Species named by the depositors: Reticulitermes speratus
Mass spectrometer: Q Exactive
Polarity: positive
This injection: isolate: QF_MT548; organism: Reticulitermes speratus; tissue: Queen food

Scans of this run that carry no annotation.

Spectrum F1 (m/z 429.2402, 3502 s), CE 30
53.033  0.609
62.956  0.372
109.980  0.458
112.996  0.412
313.783  0.566
316.982  0.560
327.078  1.000
336.710  0.525

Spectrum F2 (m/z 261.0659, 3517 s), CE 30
90.948  0.047
101.061  0.034
113.964  0.073
118.943  0.064
131.975  0.040
135.946  0.169
136.953  0.084
141.959  0.262
153.956  0.141
157.123  0.043
158.975  0.149
159.948  0.095
159.970  0.320
160.990  0.062
177.957  1.000
177.991  0.036
179.000  0.131
185.985  0.070
189.992  0.082
202.017  0.108
217.988  0.198
220.004  0.196

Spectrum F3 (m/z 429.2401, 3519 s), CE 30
50.009  0.554
67.016  0.560
120.902  0.494
327.080  1.000

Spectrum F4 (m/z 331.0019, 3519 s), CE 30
55.969  0.031
60.032  0.032
98.985  1.000
112.840  0.037
112.896  0.040
122.926  0.034
133.934  0.037
159.042  0.047
176.990  0.084
223.064  0.117
243.278  0.040
318.824  0.039
327.339  0.040

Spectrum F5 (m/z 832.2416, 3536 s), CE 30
66.956  0.223
67.887  0.239
91.058  0.719
230.930  0.266
239.095  0.747
278.757  0.361
285.009  0.753
299.063  1.000
300.063  0.302
355.070  0.972
356.068  0.296
359.026  0.325
706.936  0.342

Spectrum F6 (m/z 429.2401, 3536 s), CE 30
133.069  0.567
179.871  0.604
269.119  0.627
278.325  0.646
308.365  0.667
327.080  1.000
382.188  0.623

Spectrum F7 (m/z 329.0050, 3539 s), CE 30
98.985  1.000
100.988  0.012
116.995  0.019
124.923  0.013
132.852  0.015
141.031  0.015
159.042  0.048
160.917  0.031
174.992  0.091
176.990  0.038
245.012  0.018
252.997  0.016
312.318  0.013

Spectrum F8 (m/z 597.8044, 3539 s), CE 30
115.848  0.871
162.042  1.000
212.962  0.990
252.903  0.941
282.809  0.901
335.042  0.822
370.383  0.959

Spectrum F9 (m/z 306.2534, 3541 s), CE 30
55.055  0.024
57.071  0.010
69.071  0.368
70.074  0.173
71.050  0.028
72.053  0.011
83.086  0.015
89.061  0.018
111.117  1.000
112.121  0.819
113.124  0.087
199.170  0.032
200.173  0.079
201.175  0.021

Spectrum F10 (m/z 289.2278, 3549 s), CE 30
53.003  0.018
55.055  0.057
56.059  0.018
57.071  0.038
57.969  0.016
69.071  0.723
70.074  0.350
71.050  0.041
80.027  0.021
83.086  0.035
89.060  0.024
111.117  1.000
112.121  0.791
112.896  0.021
113.124  0.106
189.113  0.021
189.922  0.020
200.174  0.030

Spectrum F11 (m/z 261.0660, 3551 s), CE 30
90.948  0.037
113.060  0.047
113.964  0.074
116.053  0.039
118.943  0.068
135.946  0.125
136.954  0.077
141.959  0.205
153.956  0.139
158.974  0.138
159.946  0.068
159.970  0.244
160.990  0.061
177.957  1.000
177.991  0.032
179.000  0.094
185.985  0.043
189.993  0.066
202.016  0.076
208.004  0.028
217.988  0.185
220.004  0.194

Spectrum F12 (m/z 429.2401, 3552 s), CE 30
56.243  0.119
91.592  1.000
100.337  0.126
106.323  0.118
112.310  0.113
146.409  0.124
157.379  0.133
161.232  0.129
161.853  0.121
327.078  0.326
334.100  0.159

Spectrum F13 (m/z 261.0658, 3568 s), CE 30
90.948  0.031
101.060  0.045
113.060  0.033
113.964  0.069
118.943  0.066
135.946  0.147
136.954  0.060
141.959  0.236
153.956  0.149
157.123  0.044
158.975  0.139
159.946  0.135
159.969  0.281
160.991  0.059
177.957  1.000
179.000  0.115
185.985  0.060
189.993  0.079
201.022  0.029
202.016  0.087
217.988  0.229
220.003  0.208

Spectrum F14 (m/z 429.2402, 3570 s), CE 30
72.984  0.408
218.233  0.510
323.309  0.470
327.079  1.000
396.435  0.496

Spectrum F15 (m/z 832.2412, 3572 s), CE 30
86.974  0.687
156.987  0.846
174.085  0.992
233.212  0.932
329.083  0.938
463.928  0.920
617.401  1.000
641.709  0.869

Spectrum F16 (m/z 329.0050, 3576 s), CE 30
73.047  0.073
91.058  0.087
94.115  0.053
98.985  0.994
108.902  0.049
159.043  0.061
174.993  0.140
221.085  0.135
222.087  0.111
225.043  0.227
226.045  0.089
239.095  1.000
240.097  0.344
241.093  0.127

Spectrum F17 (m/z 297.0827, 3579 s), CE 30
73.048  0.092
81.961  0.065
91.058  0.324
221.086  0.104
225.043  0.255
239.096  1.000
265.022  0.117
267.000  0.172
281.051  0.592
282.052  0.141
283.031  0.915
284.032  0.307

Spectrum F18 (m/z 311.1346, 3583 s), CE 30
73.048  0.078
91.058  0.156
133.105  0.013
203.773  0.011
221.085  0.197
222.085  0.043
225.044  0.254
226.044  0.069
227.022  0.026
239.095  1.000
240.096  0.217
281.142  0.038

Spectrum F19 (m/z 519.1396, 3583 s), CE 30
62.025  0.107
90.941  0.099
91.058  0.289
149.046  0.119
167.056  0.418
192.932  0.110
281.050  0.111
299.062  1.000
300.061  0.229
321.386  0.129
344.977  0.216
366.280  0.108

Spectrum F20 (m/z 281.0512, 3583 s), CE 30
57.071  0.011
73.048  0.034
91.058  0.069
143.187  0.011
149.023  0.054
149.046  0.022
150.027  0.049
164.921  0.028
167.056  0.078
221.085  0.205
222.086  0.050
225.045  0.041
239.095  1.000
240.096  0.183

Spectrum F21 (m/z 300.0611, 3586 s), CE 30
90.060  0.055
128.958  0.061
166.011  0.056
169.851  0.051
203.862  0.053
223.063  0.066
225.043  0.070
240.095  0.116
241.093  0.126
281.052  0.079
282.054  0.091
283.049  0.192
285.029  0.298
286.026  0.112
300.063  1.000

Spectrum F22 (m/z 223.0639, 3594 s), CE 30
73.047  0.047
75.027  0.015
81.070  0.019
87.045  0.021
89.060  0.021
91.059  0.084
95.086  0.020
109.102  0.018
133.013  0.014
149.024  0.415
149.133  0.015
150.027  0.047
176.985  0.027
177.055  0.103
191.070  0.015
192.979  0.032
205.197  0.024
207.031  0.183
208.033  0.045
209.013  0.020
209.080  0.021
223.064  1.000

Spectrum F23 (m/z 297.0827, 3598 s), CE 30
73.047  0.109
74.889  0.017
91.058  0.251
116.933  0.018
133.105  0.019
181.788  0.019
200.897  0.019
207.032  0.019
221.085  0.047
225.043  0.189
226.044  0.041
227.023  0.024
227.042  0.024
239.095  0.203
251.004  0.034
265.018  0.093
266.999  0.167
267.997  0.027
281.051  0.633
282.051  0.177
283.031  1.000
284.031  0.268

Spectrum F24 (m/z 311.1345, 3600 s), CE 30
73.047  0.068
91.058  0.169
133.105  0.017
221.085  0.200
222.086  0.032
225.043  0.278
226.044  0.058
227.022  0.020
239.095  1.000
240.096  0.210
281.142  0.030
285.100  0.015

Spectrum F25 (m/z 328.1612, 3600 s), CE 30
73.047  0.038
91.058  0.089
98.985  0.133
176.989  0.010
221.085  0.204
222.085  0.053
225.043  0.248
225.064  0.017
226.044  0.060
227.023  0.024
239.095  1.000
240.096  0.230
281.143  0.026
